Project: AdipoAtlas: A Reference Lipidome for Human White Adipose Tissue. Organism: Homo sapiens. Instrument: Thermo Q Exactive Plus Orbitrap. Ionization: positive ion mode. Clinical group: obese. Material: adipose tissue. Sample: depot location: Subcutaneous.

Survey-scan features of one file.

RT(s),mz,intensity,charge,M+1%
1725,911.804,1.4e7,1,63
1726,100.760,8.6e6,-,-
1726,100.871,5.6e6,-,-
1726,927.778,5.5e6,-,-
1727,100.076,4.6e6,-,-
1727,103.761,2.1e6,-,-
1728,102.128,1.0e8,-,-
1728,158.027,2.7e7,-,-
1728,141.000,8.8e6,-,-
1728,214.085,2.5e6,-,-
1728,103.956,2.1e6,-,-
1730,102.128,9.8e7,-,-
1730,214.095,2.1e6,-,-
1730,102.128,1.0e8,-,-
1731,149.023,2.7e6,-,-
1732,100.076,4.5e6,-,-
1732,102.128,1.0e8,-,-
1733,103.956,2.1e6,-,-
1735,103.132,8.3e6,-,-
1735,100.076,4.5e6,-,-
1735,928.781,3.5e6,1,33
1735,103.956,2.3e6,-,-
1735,214.085,2.7e6,-,-
1737,149.023,3.0e6,-,-
1738,214.085,2.2e6,-,-
1738,102.128,1.1e8,-,-
1738,158.027,2.6e7,-,-
1738,141.000,8.3e6,-,-
1738,177.055,2.0e6,-,-
1740,215.089,2.7e6,-,-
1741,100.076,4.6e6,-,-
1743,149.023,3.2e6,-,-
1743,226.952,3.9e6,-,-
1744,212.074,2.2e6,-,-
1745,149.023,3.0e6,-,-
1747,102.128,1.1e8,-,-
1747,214.084,2.5e6,-,-
1748,158.027,3.0e7,-,-
1748,149.023,3.5e6,-,-
1748,214.085,2.6e6,-,-
1748,177.055,2.1e6,-,-
1749,103.956,2.6e6,-,-
1750,100.076,4.5e6,-,-
1751,226.952,4.9e6,-,-
1751,214.085,2.5e6,-,-
1754,158.027,3.1e7,-,-
1754,149.023,3.4e6,-,-
1754,100.076,4.6e6,-,-
1754,214.095,2.6e6,-,-
1757,214.085,2.7e6,-,-
1757,100.076,4.5e6,-,-
1758,103.956,2.6e6,-,-
1761,149.023,3.3e6,-,-
1761,214.095,2.2e6,-,-
1762,100.076,4.6e6,-,-
1762,103.956,2.8e6,1,4
1763,226.952,4.9e6,-,-
1763,214.085,2.1e6,-,-
1764,214.085,2.3e6,-,-
1766,158.027,2.9e7,1,7
1766,141.001,9.2e6,-,-
1767,177.055,2.1e6,-,-
1767,226.952,4.7e6,-,-
1768,144.982,1.1e7,-,-
1768,141.001,8.4e6,-,-
1768,214.095,2.7e6,-,-
1769,149.023,3.3e6,-,-
1770,158.027,2.9e7,-,-
1771,144.982,1.1e7,-,-
1773,212.074,2.4e6,-,-
1773,102.128,1.1e8,-,-
1775,100.076,4.5e6,-,-
1776,214.085,2.7e6,-,-
1778,158.027,2.9e7,-,-
1778,141.000,8.7e6,-,-
1778,149.023,3.4e6,-,-
1778,869.793,2.1e6,-,-
1780,214.095,2.2e6,-,-
1781,214.085,2.7e6,-,-
1782,158.027,2.7e7,-,-
1782,141.000,8.3e6,-,-
1782,103.956,2.7e6,-,-
1782,144.982,1.1e7,-,-
1784,158.027,2.8e7,-,-
1784,141.001,8.5e6,-,-
1784,177.055,2.2e6,-,-
1786,100.076,4.4e6,-,-
1787,144.982,1.1e7,-,-
1788,149.023,3.3e6,-,-
1788,103.956,2.8e6,-,-
1789,141.001,8.7e6,-,-
1789,100.076,4.7e6,-,-
1789,214.084,2.7e6,-,-
1790,159.011,2.7e6,-,-
1792,144.982,1.1e7,-,-
1793,212.074,2.4e6,-,-
1793,158.027,2.9e7,-,-
1793,103.956,3.2e6,-,-
1794,146.980,5.5e6,-,-
1794,177.055,2.0e6,-,-
1795,141.001,8.8e6,1,9
1795,226.952,5.0e6,-,-
1795,214.084,2.2e6,-,-
1796,158.027,2.8e7,1,6
1797,149.024,3.3e6,-,-
1803,100.076,4.6e6,-,-
1803,149.023,3.5e6,-,-
1803,158.027,2.8e7,-,-
1803,141.001,8.8e6,-,-
1806,103.132,7.8e6,-,-
1806,103.956,2.9e6,-,-
1807,214.085,2.2e6,-,-
1808,141.001,8.1e6,-,-
1809,177.055,2.1e6,-,-
1810,159.011,2.6e6,-,-
1810,214.084,2.5e6,-,-
1811,102.128,1.1e8,-,-
1812,158.027,2.9e7,-,-
1812,141.001,9.0e6,-,-
1812,103.956,3.1e6,1,3
1812,214.095,3.0e6,1,9
1814,144.982,1.2e7,-,-
1814,146.980,5.7e6,-,-
1814,158.027,2.7e7,-,-
1815,149.023,3.3e6,-,-
1816,158.027,3.0e7,-,-
1816,102.128,1.1e8,1,8
1817,103.956,2.8e6,-,-
1817,177.055,2.1e6,-,-
1817,214.085,2.7e6,-,-
1818,100.076,4.6e6,-,-
1818,149.023,3.3e6,-,-
1819,198.185,1.7e7,-,-
1819,212.074,2.5e6,-,-
1822,177.055,2.1e6,-,-
1823,100.076,4.2e6,-,-
1824,149.023,3.2e6,-,-
1825,100.076,4.7e6,-,-
1825,103.956,2.8e6,-,-
1826,965.851,2.7e6,1,73
1827,159.030,2.0e6,-,-
1827,214.085,2.6e6,-,-
1828,103.956,2.8e6,1,3
1828,159.011,2.3e6,-,-
1829,214.095,2.6e6,1,9
1829,100.076,4.6e6,-,-
1829,981.825,2.5e6,1,65
1830,960.895,3.6e6,1,72
1830,986.911,2.5e6,1,75
1833,103.956,2.8e6,-,-
1834,146.980,5.0e6,-,-
1834,149.023,3.3e6,-,-
1836,913.819,2.2e6,1,63
1836,177.055,2.2e6,-,-
1837,908.864,3.3e6,1,65
1837,159.030,2.2e6,-,-
1838,144.982,1.1e7,-,-
1838,103.956,2.8e6,-,-
1839,146.980,5.4e6,-,-
1839,159.011,2.6e6,-,-
1839,934.880,5.6e6,1,63
1839,177.055,2.0e6,-,-
1841,956.812,2.0e6,-,-
1841,100.076,4.4e6,-,-
1841,939.835,3.6e6,1,67
1841,149.023,3.6e6,-,-
1842,144.982,1.1e7,-,-
1842,214.095,2.3e6,-,-
1843,955.809,2.8e6,-,-
1843,158.027,3.0e7,-,-
1843,103.956,3.0e6,1,3
1844,141.000,9.2e6,-,-
1844,149.023,3.1e6,-,-
1845,214.085,2.8e6,-,-
1847,158.027,3.0e7,-,-
1847,177.055,2.2e6,-,-
1848,146.980,5.0e6,-,-
1849,100.076,4.6e6,-,-
1849,103.956,2.8e6,-,-
1852,158.027,2.9e7,-,-
1852,146.980,5.2e6,-,-
1853,100.076,4.4e6,-,-
1854,149.023,3.3e6,-,-
1854,214.085,2.2e6,-,-
1855,214.095,2.5e6,-,-
1856,144.982,1.2e7,-,-
1856,146.980,5.6e6,-,-
1856,103.956,3.0e6,-,-
1857,226.952,4.6e6,-,-
1860,159.030,2.1e6,-,-
1861,144.982,1.2e7,-,-
1864,214.095,2.3e6,1,11
1864,226.952,4.8e6,-,-
1865,149.023,3.5e6,-,-
1866,149.023,3.3e6,-,-
1867,103.956,3.2e6,-,-
1867,158.027,2.9e7,-,-
1868,214.084,2.6e6,-,-
1869,144.982,1.2e7,-,-
1869,159.011,2.3e6,-,-
1871,149.023,3.4e6,1,13
1872,158.027,2.9e7,-,-
1872,103.956,3.1e6,-,-
1872,214.095,2.4e6,-,-
1873,214.085,2.4e6,-,-
1874,158.027,2.8e7,-,-
1875,141.000,8.8e6,-,-
1875,149.023,3.2e6,-,-
1875,103.956,3.1e6,1,4
1875,177.055,2.2e6,-,-
1876,226.952,5.0e6,-,-
1877,100.076,4.9e6,-,-
1877,149.023,3.4e6,-,-
1878,159.011,2.6e6,-,-
1880,100.076,4.6e6,-,-
1881,214.095,2.3e6,-,-
1881,141.000,8.6e6,-,-
1881,177.055,2.0e6,-,-
1882,144.982,1.2e7,-,-
1882,103.956,3.0e6,-,-
1882,214.085,2.3e6,-,-
1884,158.027,2.7e7,-,-
1884,100.076,4.7e6,-,-
1886,102.128,1.1e8,-,-
1887,144.982,1.2e7,-,-
1888,214.084,2.4e6,-,-
1889,141.000,8.7e6,-,-
1889,149.023,3.5e6,-,-
1889,177.055,2.3e6,-,-
1892,100.076,4.7e6,-,-
1894,214.095,2.4e6,-,-
1894,214.085,2.2e6,-,-
1895,214.084,2.5e6,-,-
1898,144.982,1.2e7,-,-
1898,226.952,5.0e6,-,-
1899,103.956,3.3e6,1,3
1899,214.095,2.9e6,-,-
1903,100.076,4.6e6,-,-
1903,149.023,3.5e6,-,-
1904,177.055,2.1e6,-,-
1908,158.027,3.0e7,1,7
1908,141.000,9.0e6,-,-
1908,177.055,2.1e6,-,-
1911,100.076,4.5e6,-,-
1912,146.980,5.7e6,-,-
1914,102.128,1.1e8,-,-
1914,159.011,2.9e6,-,-
1917,214.085,2.2e6,-,-
1917,158.027,2.9e7,-,-
1917,146.980,5.5e6,-,-
1919,100.076,4.6e6,-,-
1919,214.095,2.4e6,-,-
1919,159.030,2.1e6,-,-
1919,144.982,1.2e7,-,-
1919,149.023,3.2e6,-,-
1921,141.000,8.9e6,-,-
1921,159.011,2.2e6,-,-
1922,158.027,3.0e7,1,7
1922,214.085,2.7e6,-,-
1922,214.085,2.5e6,-,-
1925,144.982,1.2e7,-,-
1925,149.023,3.6e6,-,-
1926,158.027,2.9e7,-,-
1926,103.956,3.1e6,-,-
1928,226.952,4.6e6,-,-
1929,158.027,3.0e7,-,-
1929,141.000,9.0e6,-,-
1929,214.085,2.2e6,-,-
1930,177.055,2.2e6,-,-
1930,100.076,4.6e6,-,-
1930,103.956,3.1e6,1,4
1932,103.956,3.2e6,1,4
1932,214.095,2.5e6,1,10
1935,158.027,3.0e7,-,-
1935,226.952,4.6e6,-,-
1936,100.076,4.3e6,-,-
1936,103.956,3.1e6,-,-
1937,102.128,1.1e8,-,-
1937,159.011,2.0e6,-,-
1938,212.074,2.5e6,-,-
1938,214.084,2.3e6,-,-
1939,149.023,3.2e6,-,-
1939,214.096,2.0e6,-,-
1941,100.076,4.9e6,-,-
1941,214.085,2.4e6,-,-
1941,177.055,2.1e6,-,-
1942,158.027,2.8e7,-,-
1942,100.076,4.4e6,-,-
1944,146.980,6.1e6,-,-
1944,103.956,3.3e6,-,-
1944,177.055,2.1e6,-,-
1945,226.952,4.7e6,-,-
1945,214.095,2.4e6,1,9
1946,100.076,4.8e6,-,-
1947,158.027,2.9e7,-,-
1947,141.001,9.0e6,-,-
1950,144.982,1.2e7,-,-
1951,149.023,3.1e6,-,-
1953,100.076,4.6e6,-,-
1957,103.956,3.1e6,-,-
1958,158.027,2.9e7,-,-
1958,141.000,9.1e6,-,-
1958,214.085,2.7e6,-,-
1959,100.076,4.6e6,-,-
1960,214.095,2.3e6,-,-
1960,214.085,2.4e6,-,-
1961,149.023,3.5e6,-,-
1961,177.055,2.2e6,-,-
1962,102.128,1.1e8,-,-
1962,144.982,1.3e7,-,-
1963,214.085,2.9e6,-,-
1963,146.980,5.9e6,-,-
1964,158.027,3.0e7,-,-
1964,103.956,3.1e6,-,-
1965,100.076,4.4e6,-,-
1966,159.011,2.5e6,-,-
1969,103.956,2.9e6,-,-
1970,158.027,2.9e7,-,-
1970,144.982,1.2e7,-,-
1971,1190.091,2.0e6,-,-
1972,1194.043,4.3e6,1,77
1972,177.055,2.3e6,-,-
1972,100.076,4.6e6,-,-
1972,226.952,4.2e6,-,-
1972,159.011,2.6e6,-,-
1973,1189.087,2.5e6,-,-
1973,1210.016,2.1e6,-,-
1973,214.085,2.7e6,-,-
1974,141.000,9.4e6,-,-
1974,214.096,2.2e6,-,-
1975,144.982,1.3e7,-,-
1975,149.023,3.5e6,-,-
1975,177.055,2.2e6,-,-
1978,100.076,4.6e6,-,-
1981,103.956,3.3e6,-,-
1982,214.095,2.6e6,-,-
1982,177.055,2.2e6,-,-
1982,158.027,3.0e7,-,-
1982,149.023,3.4e6,-,-
1985,158.027,3.1e7,-,-
1985,146.980,6.0e6,-,-
1986,100.076,4.8e6,-,-
1986,103.956,3.3e6,-,-
1988,214.095,2.4e6,1,10
1989,214.085,2.4e6,-,-
1991,149.023,3.2e6,-,-
1991,177.055,2.2e6,-,-
1992,158.027,3.1e7,1,7
1992,103.956,3.4e6,1,2
1993,226.952,4.7e6,-,-
1995,149.023,3.2e6,-,-
1995,214.085,2.6e6,-,-
1996,100.076,4.6e6,-,-
1997,103.956,3.0e6,-,-
1997,158.027,3.1e7,1,7
1997,216.086,1.8e7,-,-
1997,149.023,3.2e6,-,-
1999,158.027,2.8e7,1,7
1999,103.956,3.4e6,1,3
1999,149.023,3.2e6,-,-
2001,144.982,9.9e6,-,-
2002,149.023,3.0e6,-,-
2004,158.027,2.9e7,-,-
2004,141.001,9.3e6,-,-
2006,144.982,1.3e7,-,-
2006,149.023,3.4e6,-,-
2006,159.011,2.5e6,-,-
2007,100.076,4.7e6,-,-
2007,141.001,8.2e6,-,-
2008,214.085,2.4e6,-,-
2009,149.023,3.3e6,-,-
2009,177.055,2.2e6,-,-
2011,141.001,9.1e6,-,-
2012,212.074,2.5e6,-,-
2014,144.982,1.2e7,-,-
2014,214.084,2.4e6,-,-
2015,158.027,2.9e7,-,-
2015,214.095,2.6e6,-,-
2017,214.085,2.7e6,-,-
2017,149.023,3.4e6,-,-
2019,144.982,1.3e7,-,-
2019,103.956,3.4e6,-,-
2019,141.001,8.9e6,-,-
2019,100.076,4.9e6,-,-
2021,338.342,6.0e6,-,-
2022,226.952,4.6e6,-,-
2023,177.055,2.1e6,-,-
2023,103.956,3.2e6,-,-
2023,159.030,2.0e6,-,-
2025,146.980,6.5e6,-,-
2025,103.956,3.4e6,-,-
2025,149.023,3.2e6,-,-
2027,158.027,2.9e7,-,-
2029,103.956,3.5e6,-,-
2031,158.027,3.0e7,-,-
2031,214.084,2.5e6,-,-
2031,149.023,3.2e6,-,-
2033,226.952,4.5e6,-,-
2034,149.023,3.4e6,-,-
2034,159.011,2.6e6,-,-
